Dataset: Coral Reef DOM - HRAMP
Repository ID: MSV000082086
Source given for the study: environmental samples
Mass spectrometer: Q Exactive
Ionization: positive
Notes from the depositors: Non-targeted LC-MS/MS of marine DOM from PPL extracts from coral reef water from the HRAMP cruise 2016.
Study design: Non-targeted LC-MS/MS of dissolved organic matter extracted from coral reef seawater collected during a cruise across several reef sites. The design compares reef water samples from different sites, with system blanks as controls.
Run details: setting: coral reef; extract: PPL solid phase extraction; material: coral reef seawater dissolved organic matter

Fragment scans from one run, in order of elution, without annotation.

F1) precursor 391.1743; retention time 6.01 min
mz_values = [107.0856,149.0234,157.1008,171.1169,253.1219,285.1480,299.1269,299.1637,309.1488,327.1582,329.1732,345.1698,355.1527,355.1912,373.1252,373.1642,373.2093,391.1736]
intensity_values = [6,59,8,7,7,7,6,7,6,12,6,8,7,6,9,21,9,100]

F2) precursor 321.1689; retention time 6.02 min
mz_values = [107.0856,123.0807,145.1015,157.1013,159.1167,161.0964,171.1169,173.0962,201.1275,215.1427,243.1378,257.1535,275.1308,275.1633,285.1479,303.1216,303.1580,321.1680]
intensity_values = [19,15,17,15,17,15,17,17,20,19,18,32,16,21,29,24,49,100]

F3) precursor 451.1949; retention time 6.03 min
mz_values = [93.0698,107.0851,119.0855,135.0804,161.0962,173.0956,203.1065,209.1321,241.1224,323.1640,327.1588,341.1748,369.1699,387.1792,415.1730,433.1844,447.3477,451.1939]
intensity_values = [15,17,18,17,19,18,22,15,21,16,17,21,29,25,22,28,21,100]

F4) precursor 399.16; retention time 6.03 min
mz_values = [95.0855,105.0701,107.0856,109.0649,109.1011,119.0854,135.0804,145.1011,157.1013,173.0962,271.1332,317.1385,317.1738,318.1406,335.1508,346.1736,363.1826,364.1461]
intensity_values = [67,62,68,67,67,94,63,71,61,68,70,67,92,64,84,69,100,89]

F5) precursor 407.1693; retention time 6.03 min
mz_values = [107.0855,119.0854,121.1012,135.0802,145.1013,157.1008,173.0960,187.1114,285.1477,299.1631,309.1482,313.1425,327.1584,331.1537,345.1704,355.1518,373.1648,391.1755]
intensity_values = [45,56,47,46,46,52,47,42,55,68,44,43,93,42,94,53,90,100]

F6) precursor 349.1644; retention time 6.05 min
mz_values = [145.1010,157.1015,169.1010,171.1167,197.1324,225.1279,229.1221,243.1372,257.1534,267.1375,271.1327,285.1480,303.1584,313.1426,313.1792,331.1533,331.1905,349.1629]
intensity_values = [9,13,9,11,9,12,11,10,16,11,12,22,20,14,10,38,12,100]

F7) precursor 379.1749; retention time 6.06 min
mz_values = [119.0855,145.1013,157.1012,241.1223,255.1375,269.1531,273.1480,287.1635,297.1477,301.1425,315.1214,315.1583,333.1695,343.1543,343.1911,361.1264,361.1642,379.1732]
intensity_values = [10,10,10,10,13,14,12,10,18,11,11,28,15,21,12,12,36,100]

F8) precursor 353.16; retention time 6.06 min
mz_values = [157.1011,171.1172,187.1124,201.1271,229.1219,230.1407,243.1380,261.1470,271.1323,275.1272,289.1430,293.1376,307.1538,317.1381,317.1748,335.1483,335.1852,353.1566]
intensity_values = [25,26,29,28,33,37,42,27,37,27,57,27,37,42,40,75,28,100]

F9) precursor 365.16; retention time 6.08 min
mz_values = [145.1012,157.1012,159.1170,213.1281,241.1228,255.1382,259.1327,273.1479,283.1359,283.1634,301.1424,301.1789,319.1535,329.1377,329.1748,347.1483,347.1855,365.1567]
intensity_values = [15,16,15,14,16,20,17,15,19,18,29,19,24,23,22,36,27,100]

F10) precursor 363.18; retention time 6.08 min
mz_values = [107.0856,119.0857,171.1164,185.0961,257.1174,257.1533,271.1693,281.1531,285.1479,299.1266,299.1634,303.1585,317.1381,317.1747,327.1586,345.1316,345.1698,363.1787]
intensity_values = [10,9,9,9,9,13,11,9,10,11,22,9,13,14,17,15,35,100]

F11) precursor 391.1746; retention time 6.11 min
mz_values = [107.0855,109.0647,119.0852,133.1013,149.0234,157.1011,183.1169,239.1429,267.1375,281.1522,299.1624,327.1587,345.1697,355.1535,373.1256,373.1641,373.2074,391.1732]
intensity_values = [6,6,7,7,59,6,7,6,7,8,8,18,13,9,7,21,11,100]

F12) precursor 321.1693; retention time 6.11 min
mz_values = [119.0857,145.1012,157.1010,159.1171,173.0960,197.1329,215.1075,215.1441,229.1219,229.1590,257.1159,257.1534,261.1488,275.1643,285.1479,303.1218,303.1584,321.1678]
intensity_values = [13,13,12,11,14,11,12,12,11,11,12,29,11,20,20,16,42,100]

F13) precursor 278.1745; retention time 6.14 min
mz_values = [79.0544,81.0701,96.0442,107.0856,109.0648,109.1015,110.0601,111.0441,124.1120,125.0964,126.0915,135.0807,152.1070,153.0911,170.1176,232.1694,278.1747]
intensity_values = [8,59,1,7,32,1,3,2,2,1,3,2,11,4,21,3,100]

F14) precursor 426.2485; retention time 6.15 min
mz_values = [94.0653,95.0856,96.0809,97.0650,109.0649,114.0914,119.0857,184.0966,231.1379,277.1431,299.1631,327.1585,345.1696,373.1646,391.1770,408.2383,409.1917,426.2538]
intensity_values = [14,10,100,16,10,14,10,13,13,12,9,12,15,15,24,61,13,44]

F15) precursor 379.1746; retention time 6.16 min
mz_values = [107.0853,119.0852,213.1274,227.1421,255.1374,269.1532,271.1683,273.1476,287.1621,297.1476,301.1428,315.1582,319.1530,333.1694,343.1541,361.1256,361.1642,379.1732]
intensity_values = [10,10,10,11,12,17,10,13,10,18,14,30,10,17,31,10,46,100]

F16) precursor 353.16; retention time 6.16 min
mz_values = [119.0853,145.1012,159.1167,187.1116,201.1270,229.1223,230.1407,243.1376,261.1477,271.1322,275.1276,289.1430,307.1535,317.1376,317.1743,335.1486,335.1847,353.1567]
intensity_values = [21,22,23,26,21,25,33,29,23,35,25,56,31,41,34,57,27,100]

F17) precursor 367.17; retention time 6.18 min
mz_values = [107.0856,121.1012,145.1015,159.1166,171.1166,173.0957,229.1219,243.1380,257.1533,271.1325,285.1481,289.1433,303.1583,313.1429,321.1693,331.1537,349.1645,367.1719]
intensity_values = [32,26,26,27,27,26,40,40,54,27,57,29,74,32,42,57,73,100]

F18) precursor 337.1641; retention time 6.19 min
mz_values = [107.0857,145.1012,171.1177,185.1328,213.1274,217.1219,227.1427,231.1381,245.1534,255.1378,259.1328,273.1482,291.1584,301.1424,301.1788,319.1529,319.1900,337.1626]
intensity_values = [15,16,15,14,14,16,18,24,19,18,18,34,22,26,15,45,18,100]

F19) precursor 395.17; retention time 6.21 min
mz_values = [107.0856,119.0855,145.1011,171.1165,243.1381,271.1323,285.1477,303.1559,313.1420,313.1798,317.1380,331.1535,349.1653,359.1484,359.1861,377.1581,377.1973,395.1651]
intensity_values = [22,20,20,24,25,40,38,25,42,21,25,55,25,43,22,72,22,100]

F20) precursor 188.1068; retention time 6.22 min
mz_values = [118.0651,145.0886,160.1121,188.1072]
intensity_values = [11,10,100,10]

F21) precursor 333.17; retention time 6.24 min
mz_values = [83.0492,95.0854,101.0597,107.0856,111.0441,129.0547,145.1018,147.0651,169.0860,187.0965,269.1538,287.1636,297.1479,315.1584,315.1961,333.1685]
intensity_values = [5,3,16,2,28,12,2,3,2,100,3,3,2,7,2,12]

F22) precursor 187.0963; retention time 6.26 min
mz_values = [81.0701,83.0493,85.0286,88.0215,95.0857,101.0597,105.9351,111.0441,123.0807,129.0546,141.0911,145.1014,147.0652,159.0814,159.1172,163.9405,169.0862,187.0969]
intensity_values = [4,23,3,9,8,78,3,100,5,44,7,5,10,3,3,3,5,60]

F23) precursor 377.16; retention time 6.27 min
mz_values = [83.0493,111.0441,119.0855,129.0546,149.1324,167.1431,225.1277,239.1639,285.1481,313.1428,313.1792,315.1572,331.1537,341.1382,341.1757,359.1461,359.1837,377.1568]
intensity_values = [27,12,8,72,10,58,8,52,12,18,10,9,15,14,12,21,13,100]

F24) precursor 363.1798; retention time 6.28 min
mz_values = [81.0702,87.0442,105.0546,155.0704,157.1016,173.0806,215.1071,239.1438,257.1538,281.1527,285.1493,299.1266,299.1635,317.1743,327.1586,345.1315,345.1693,363.1785]
intensity_values = [10,43,12,27,10,17,10,10,11,10,10,10,21,17,20,13,36,100]

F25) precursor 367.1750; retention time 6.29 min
mz_values = [107.0855,117.0911,119.0855,133.1013,159.1168,215.1074,243.1379,257.1539,271.1327,285.1479,289.1430,303.1584,313.1425,321.1698,331.1537,332.1892,349.1643,367.1719]
intensity_values = [27,69,29,29,32,26,32,47,26,51,30,67,30,30,52,29,65,100]

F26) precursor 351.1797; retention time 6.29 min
mz_values = [119.0855,121.1012,157.1011,227.1080,227.1425,245.1168,245.1533,259.1327,259.1684,269.1536,287.1273,287.1637,305.1368,305.1739,315.1582,333.1318,333.1691,351.1786]
intensity_values = [15,15,14,14,16,16,17,17,14,17,21,31,19,15,27,23,37,100]

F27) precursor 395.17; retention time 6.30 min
mz_values = [107.0857,119.0857,145.1016,157.1011,173.0959,243.1381,271.1326,285.1479,297.1844,303.1588,313.1422,317.1383,331.1536,349.1636,359.1489,377.1557,377.2029,395.1649]
intensity_values = [22,22,25,21,20,26,25,37,46,22,36,22,39,26,36,50,26,100]

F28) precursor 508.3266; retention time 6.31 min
mz_values = [81.0702,93.0700,105.0700,107.0854,109.0652,110.0965,119.0860,133.1011,150.1280,151.0750,409.2044,416.3173,434.3268,454.2950,455.2046,472.3055,490.3164,508.3273]
intensity_values = [2,2,1,2,2,51,2,1,1,2,2,5,12,1,2,14,52,100]

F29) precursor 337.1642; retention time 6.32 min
mz_values = [119.0855,145.1011,159.1172,171.1169,185.1326,213.1264,227.1436,231.1382,245.1533,255.1379,259.1323,273.1482,291.1584,301.1425,301.1792,319.1535,319.1899,337.1624]
intensity_values = [15,16,15,15,15,15,14,17,20,17,17,32,18,29,18,43,17,100]

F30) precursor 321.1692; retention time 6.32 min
mz_values = [105.0699,107.0856,119.0855,121.1012,133.1013,145.1013,173.0960,183.1167,197.1318,229.1590,243.1376,257.1541,261.1485,275.1639,285.1481,303.1220,303.1588,321.1676]
intensity_values = [10,14,12,13,12,13,11,11,11,15,14,23,13,21,16,15,32,100]

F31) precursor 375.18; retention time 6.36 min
mz_values = [105.0699,109.0651,133.1013,145.1011,183.1169,241.1220,269.1528,283.1700,311.1635,315.1556,329.1378,329.1741,339.1597,343.1547,357.1320,357.1691,357.2036,375.1786]
intensity_values = [6,5,6,6,6,6,6,5,9,6,6,10,9,6,6,17,9,100]

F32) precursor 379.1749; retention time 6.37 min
mz_values = [109.0648,119.0857,145.1012,157.1015,159.1172,171.1170,209.1322,255.1374,269.1537,273.1484,287.1635,297.1479,315.1585,325.1442,333.1697,343.1540,361.1646,379.1734]
intensity_values = [11,14,11,14,11,13,11,15,17,13,17,21,34,12,22,23,41,100]

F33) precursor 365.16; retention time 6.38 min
mz_values = [107.0857,119.0857,171.1168,241.1227,255.1376,259.1695,273.1479,283.1684,287.1639,301.1152,301.1432,301.1792,319.1536,329.1378,329.1748,347.1478,347.1856,365.1566]
intensity_values = [14,14,17,16,15,17,18,15,14,14,26,21,20,15,24,34,35,100]

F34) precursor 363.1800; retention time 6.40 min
mz_values = [107.0856,119.0857,145.1011,157.1016,171.1166,173.0960,253.1594,257.1530,271.1688,281.1532,285.1483,299.1638,303.1581,317.1747,327.1583,345.1321,345.1707,363.1786]
intensity_values = [6,6,6,6,7,5,5,6,7,7,7,14,5,11,12,8,25,100]

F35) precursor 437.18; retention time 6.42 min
mz_values = [107.0854,119.0855,123.0804,133.1012,143.0854,145.1013,225.1276,255.1383,299.1641,327.1584,355.1523,373.1635,373.2012,383.1860,401.1583,401.1996,419.1645,419.2064]
intensity_values = [67,95,89,77,75,66,67,67,100,81,73,94,81,69,66,72,72,90]

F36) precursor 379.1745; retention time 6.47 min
mz_values = [95.0856,161.0964,173.0959,245.1165,269.1530,273.1485,287.1641,297.1475,301.1425,315.1586,319.1541,325.1426,333.1691,343.1544,347.1471,361.1639,361.2026,379.1728]
intensity_values = [10,8,9,8,16,11,12,14,12,21,10,9,14,18,9,27,9,100]

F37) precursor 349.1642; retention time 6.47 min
mz_values = [81.0700,119.0855,157.1016,159.1169,171.1171,197.1326,229.1234,239.1442,243.1378,257.1530,285.1479,285.1844,303.1582,313.1424,313.1790,331.1534,331.1901,349.1626]
intensity_values = [7,8,8,7,6,8,7,7,10,12,19,8,17,11,8,21,14,100]

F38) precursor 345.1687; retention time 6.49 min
mz_values = [81.0702,107.0852,133.1009,135.0805,145.1011,173.1648,183.1167,211.1486,215.1075,235.1486,253.1581,271.1698,281.1536,299.1638,327.1207,327.1580,327.1924,345.1682]
intensity_values = [7,6,6,5,5,9,5,5,5,3,5,5,12,14,5,13,3,100]

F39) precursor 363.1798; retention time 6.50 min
mz_values = [81.0701,107.0854,119.0856,145.1012,197.1322,257.1547,271.1345,271.1673,281.1522,285.1475,299.1269,299.1633,303.1579,317.1745,327.1583,345.1324,345.1701,363.1785]
intensity_values = [10,11,10,11,9,16,11,13,10,12,10,27,12,23,22,12,40,100]

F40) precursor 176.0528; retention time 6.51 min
mz_values = [106.9919,109.0108,120.0808,125.0027,136.0215,158.0029,176.0530]
intensity_values = [3,2,41,5,3,2,100]

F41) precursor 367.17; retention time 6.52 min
mz_values = [95.0855,107.0855,119.0855,121.1013,145.1011,157.1015,159.1170,173.0968,229.1222,243.1380,257.1536,285.1484,289.1424,303.1584,321.1670,331.1536,349.1643,367.1712]
intensity_values = [23,22,31,26,26,27,26,26,26,30,35,41,25,56,26,51,56,100]

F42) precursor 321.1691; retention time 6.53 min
mz_values = [107.0854,119.0853,145.1012,159.1172,171.1170,187.1121,201.1270,211.1481,215.1431,239.1432,243.1382,257.1532,261.1478,275.1638,285.1482,285.1841,303.1581,321.1680]
intensity_values = [11,11,12,12,14,12,11,11,16,11,11,31,20,34,21,13,42,100]

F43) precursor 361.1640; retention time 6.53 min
mz_values = [119.0856,145.1010,157.1012,227.1444,241.1220,251.1431,255.1380,269.1529,283.1336,287.1638,297.1475,301.1423,315.1582,325.1432,325.1787,343.1529,343.1903,361.1625]
intensity_values = [5,5,6,5,5,6,7,8,5,5,11,5,13,6,5,22,8,100]

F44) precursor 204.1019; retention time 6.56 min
mz_values = [134.0963,139.9821,146.0600,148.1121,161.0837,162.0914,172.0753,189.0785,204.1020]
intensity_values = [3,2,3,14,59,22,2,95,100]

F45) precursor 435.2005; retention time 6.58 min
mz_values = [81.0700,107.0855,109.0648,119.0854,123.0804,135.0807,145.1013,151.0759,185.1323,217.1221,297.1477,353.1747,357.1685,371.1853,389.1972,399.1798,417.1920,435.2012]
intensity_values = [10,8,8,10,9,9,9,8,10,5,9,12,8,10,9,11,25,100]

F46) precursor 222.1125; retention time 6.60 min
mz_values = [90.0174,109.0521,119.0493,146.0600,150.0913,161.0837,162.0914,163.0391,178.1226,204.1020,222.1123]
intensity_values = [2,4,4,4,6,100,82,3,4,23,16]

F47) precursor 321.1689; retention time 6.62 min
mz_values = [107.0856,119.0856,133.1011,143.0853,157.1019,159.1170,187.1127,215.1427,229.1223,229.1588,243.1379,257.1530,261.1496,275.1638,285.1480,303.1581,303.1941,321.1679]
intensity_values = [11,14,11,11,13,12,11,14,10,10,12,20,12,18,22,35,12,100]

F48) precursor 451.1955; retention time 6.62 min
mz_values = [95.0491,95.0856,107.0853,109.0646,119.0854,121.1010,123.0802,133.1011,135.0799,145.1010,171.1170,299.1616,369.1685,387.1789,405.1907,415.2136,433.1849,447.3445]
intensity_values = [70,40,73,84,83,70,42,43,65,40,70,41,81,87,63,95,100,69]

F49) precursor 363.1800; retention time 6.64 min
mz_values = [81.0700,107.0857,119.0854,133.1010,145.1012,157.1011,171.1172,257.1530,271.1329,271.1687,281.1537,285.1476,299.1633,303.1584,317.1741,327.1586,345.1692,363.1785]
intensity_values = [9,14,9,9,9,9,11,10,8,10,10,10,27,8,20,19,32,100]

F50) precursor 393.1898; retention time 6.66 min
mz_values = [145.1013,187.1113,199.1121,227.1431,229.1225,255.1374,283.1689,297.1483,311.1266,311.1633,315.1582,329.1379,329.1743,347.1862,357.1695,375.1417,375.1793,393.1883]
intensity_values = [9,7,7,8,8,7,7,7,7,12,10,8,16,7,15,8,23,100]

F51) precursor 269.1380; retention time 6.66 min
mz_values = [109.0648,111.0804,127.0754,135.1166,139.0756,149.0599,151.0388,159.1169,167.0703,177.1268,197.0807,205.1223,207.1378,209.1170,223.1325,233.1175,251.1276,269.1379]
intensity_values = [12,5,10,7,6,7,6,5,27,6,9,16,9,5,23,9,64,100]

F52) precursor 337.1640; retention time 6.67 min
mz_values = [107.0858,119.0854,133.1014,135.0804,157.1010,159.1165,175.1118,185.1322,227.1428,231.1379,245.1538,259.1327,273.1483,291.1588,301.1425,301.1782,319.1534,337.1624]
intensity_values = [22,21,20,20,21,20,21,21,21,23,19,21,44,28,23,20,47,100]

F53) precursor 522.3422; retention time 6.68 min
mz_values = [81.0703,82.0654,93.0699,109.0650,110.0965,119.0856,154.1232,430.3314,448.3427,486.3230,487.1959,504.3323,522.3433]
intensity_values = [2,1,4,2,59,1,1,4,9,15,3,45,100]

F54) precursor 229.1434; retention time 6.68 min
mz_values = [81.0701,83.0857,85.0650,91.0543,93.0699,95.0856,103.0391,109.1013,111.0805,119.0855,137.0960,155.1067,173.1173,229.1433]
intensity_values = [6,6,3,5,3,8,4,100,4,11,7,13,32,50]

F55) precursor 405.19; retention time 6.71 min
mz_values = [93.0700,107.0855,119.0856,133.1011,157.1013,159.1170,203.1069,281.1518,313.1790,341.1750,343.1879,359.1856,369.1700,373.1632,387.1404,387.1791,387.2197,405.1883]
intensity_values = [6,6,6,7,7,6,6,6,7,12,6,7,8,7,6,23,7,100]

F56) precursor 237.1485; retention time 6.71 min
mz_values = [93.0701,99.0441,107.0856,109.0649,119.0854,121.0648,121.1012,131.0855,135.0804,137.0600,139.0755,159.1170,163.0756,173.1325,177.1276,181.0860,219.1381,237.1486]
intensity_values = [4,3,3,4,3,4,3,4,5,4,4,25,8,4,7,15,10,100]

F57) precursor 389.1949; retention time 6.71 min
mz_values = [93.0699,95.0855,119.0855,121.1014,157.1013,159.1169,217.0629,283.1686,297.1506,297.1844,307.1706,325.1795,343.1517,343.1904,353.1747,371.1442,371.1865,389.1944]
intensity_values = [5,5,6,4,4,3,4,4,4,4,4,10,4,8,16,9,18,100]

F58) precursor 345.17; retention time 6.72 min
mz_values = [95.0856,107.0854,123.0804,145.1010,159.1169,169.1013,175.1113,183.1166,197.1324,211.1123,239.1429,253.1589,267.1367,281.1529,299.1634,327.1581,327.1947,345.1679]
intensity_values = [4,5,4,5,3,3,3,5,5,4,5,3,3,7,9,13,5,100]

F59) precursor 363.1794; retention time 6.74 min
mz_values = [95.0855,107.0855,133.1012,145.1013,171.1170,183.1169,197.1322,215.1066,253.1586,257.1532,271.1691,281.1535,285.1480,299.1636,317.1741,327.1592,345.1691,363.1783]
intensity_values = [4,4,5,5,4,4,4,4,5,6,6,5,4,10,8,8,16,100]

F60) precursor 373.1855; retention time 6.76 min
mz_values = [83.0493,85.0285,95.0856,101.0598,111.0441,123.0804,129.0546,141.0904,147.0652,169.0861,187.0965,227.1277,245.1380,355.1499,355.1926]
intensity_values = [14,2,5,25,80,3,23,3,5,18,100,11,3,2,3]

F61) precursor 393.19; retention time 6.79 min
mz_values = [79.0545,81.0701,83.0492,91.0543,93.0699,95.0491,95.0857,105.0700,107.0856,117.0698,119.0856,129.0698,131.0856,133.1014,145.1010,161.0964,173.1326,375.1818]
intensity_values = [89,25,11,92,61,15,11,30,20,27,45,10,100,16,21,16,10,13]

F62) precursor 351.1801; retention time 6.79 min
mz_values = [107.0855,133.1014,145.1014,161.0956,213.1275,227.1443,231.1376,245.1541,259.1684,269.1532,273.1482,287.1636,305.1744,315.1582,333.1322,333.1693,333.2057,351.1785]
intensity_values = [17,19,16,16,16,19,20,17,17,25,16,43,29,35,16,49,19,100]

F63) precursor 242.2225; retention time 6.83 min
mz_values = [140.1183,141.1385,154.1340,210.1967,242.2228]
intensity_values = [14,1,11,3,100]

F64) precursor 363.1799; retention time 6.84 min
mz_values = [107.0855,119.0854,121.1010,145.1013,171.1171,239.1429,243.1378,253.1592,257.1544,271.1693,281.1537,285.1484,299.1640,303.1600,317.1747,327.1583,345.1694,363.1783]
intensity_values = [10,8,8,9,10,9,10,9,13,14,9,15,17,13,17,17,42,100]

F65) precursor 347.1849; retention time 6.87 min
mz_values = [105.0698,145.1012,157.1013,159.1169,171.1171,183.1169,199.1115,237.1638,255.1384,255.1741,269.1526,283.1687,301.1447,301.1793,311.1637,329.1369,329.1741,347.1841]
intensity_values = [6,7,6,7,7,6,6,6,6,11,7,17,6,15,8,8,25,100]

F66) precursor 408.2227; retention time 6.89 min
mz_values = [83.0493,101.0597,111.0441,129.0546,147.0652,169.0861,187.0965,227.1274,245.1383,373.1866]
intensity_values = [3,11,25,11,2,6,100,2,19,28]

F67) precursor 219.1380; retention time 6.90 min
mz_values = [121.0650,131.0856,135.0440,135.0803,145.1013,149.0598,149.0963,159.0803,159.1172,163.0754,164.0833,173.1326,177.0911,191.1066,219.1382]
intensity_values = [5,3,5,4,2,3,5,3,3,17,24,2,100,9,61]

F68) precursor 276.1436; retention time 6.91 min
mz_values = [83.0493,87.0441,155.0703,173.0810,241.1070,259.1174,276.1431]
intensity_values = [2,23,100,20,10,45,12]

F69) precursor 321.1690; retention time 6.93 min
mz_values = [95.0854,119.0855,123.0802,133.1012,137.0962,159.1167,171.1167,173.1324,201.1270,215.1435,243.1377,257.1537,261.1480,275.1638,285.1475,285.1836,303.1581,321.1681]
intensity_values = [13,12,19,18,14,12,11,11,14,15,20,23,14,18,24,12,40,100]

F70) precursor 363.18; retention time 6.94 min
mz_values = [93.0698,107.0855,119.0854,121.1011,133.1013,171.1167,211.1476,229.1224,257.1536,271.1683,281.1522,285.1482,299.1635,303.1581,317.1744,327.1587,345.1692,363.1780]
intensity_values = [9,9,12,9,9,10,9,9,10,11,9,11,22,9,19,16,30,100]

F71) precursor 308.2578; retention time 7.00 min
mz_values = [84.0447,84.0810,86.0602,87.0442,98.0601,102.0551,104.0707,116.0707,152.1069,166.1592,170.1177,172.1333,182.1540,184.1333,238.1804,240.1959,290.1798,308.2580]
intensity_values = [2,6,6,14,14,9,64,41,5,5,46,40,2,21,34,89,2,100]

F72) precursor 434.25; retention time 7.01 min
mz_values = [98.0965,193.0857,287.1291,416.2455,417.1925,434.2563]
intensity_values = [100,6,5,15,2,55]

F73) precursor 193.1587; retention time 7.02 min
mz_values = [79.0544,81.0701,91.0542,93.0699,95.0856,105.0699,107.0856,109.1012,119.0856,121.1012,123.0805,123.1168,133.1012,135.1168,137.0962,147.1170,175.1482,193.1584]
intensity_values = [2,5,3,16,6,7,22,3,20,3,3,5,38,100,5,5,42,21]

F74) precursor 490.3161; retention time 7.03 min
mz_values = [81.0701,91.0543,93.0700,95.0494,105.0700,109.0649,110.0965,119.0856,121.1013,133.1014,135.0803,416.3158,454.2938,462.3201,472.2429,472.3053,490.3170]
intensity_values = [4,2,5,3,2,4,76,2,2,2,4,9,2,2,2,38,100]
